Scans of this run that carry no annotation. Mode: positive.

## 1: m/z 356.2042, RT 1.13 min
ions = [(55.0097,4),(55.0466,13),(67.0325,7),(68.0403,9),(70.0543,5),(73.0194,14),(82.0514,16),(92.0365,16),(93.0433,5),(94.0130,6),(105.0495,4),(109.0352,4),(110.0453,100),(123.0497,8),(132.0502,4),(143.0534,4),(169.0544,4),(223.0120,4)]

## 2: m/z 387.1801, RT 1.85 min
ions = [(77.0303,44),(79.0457,50),(91.0438,9),(103.0422,24),(104.0450,3),(105.0589,100),(106.0632,9)]

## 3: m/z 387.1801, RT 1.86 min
ions = [(51.0173,5),(77.0299,42),(78.0341,3),(79.0453,35),(91.0429,5),(103.0419,21),(105.0587,100),(106.0621,9)]

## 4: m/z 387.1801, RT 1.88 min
ions = [(51.0177,3),(77.0299,42),(79.0462,37),(91.0442,4),(103.0420,20),(104.0471,4),(105.0579,100),(106.0605,9)]

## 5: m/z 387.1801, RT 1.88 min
ions = [(51.0173,7),(77.0305,40),(79.0461,52),(80.0481,6),(91.0453,6),(103.0436,19),(105.0590,100),(106.0621,10),(122.0686,3),(244.0702,3),(276.0347,3)]

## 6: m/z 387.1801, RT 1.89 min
ions = [(51.0159,4),(65.0283,3),(77.0297,43),(79.0445,45),(80.0474,8),(91.0438,14),(103.0427,21),(105.0576,100),(106.0600,13)]

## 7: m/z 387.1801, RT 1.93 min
ions = [(51.0169,3),(77.0299,42),(79.0453,46),(80.0463,4),(91.0438,8),(93.0583,4),(103.0435,12),(105.0584,100),(106.0621,7)]

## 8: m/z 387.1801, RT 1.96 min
ions = [(77.0292,48),(78.0337,3),(79.0452,47),(80.0494,3),(91.0421,9),(93.0611,4),(103.0429,20),(105.0582,100),(106.0629,4)]

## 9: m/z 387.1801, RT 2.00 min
ions = [(51.0316,5),(77.0523,39),(78.0568,5),(79.0679,42),(80.0727,3),(91.0706,5),(103.0715,17),(105.0886,100),(106.0921,6)]

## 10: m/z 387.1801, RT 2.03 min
ions = [(69.0255,4),(77.0298,38),(79.0460,47),(80.0465,5),(103.0422,21),(105.0587,100),(106.0603,14)]

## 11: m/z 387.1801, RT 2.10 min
ions = [(77.0293,46),(79.0450,50),(91.0444,9),(103.0415,22),(105.0579,100),(106.0602,10)]

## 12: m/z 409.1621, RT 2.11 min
ions = [(57.0285,96),(79.0469,77),(86.9236,19),(93.0594,100),(100.1056,41),(120.9932,25),(123.0747,97),(127.0383,10),(140.0268,45),(148.0468,13),(182.9096,62),(197.0583,7),(205.0606,5)]

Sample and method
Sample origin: Antarctic bacteria
Acquired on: Agilent QTOF
Medium: M2
Data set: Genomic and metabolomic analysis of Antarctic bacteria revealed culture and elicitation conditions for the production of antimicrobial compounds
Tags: Metabolome, Antarctic, Bacteria
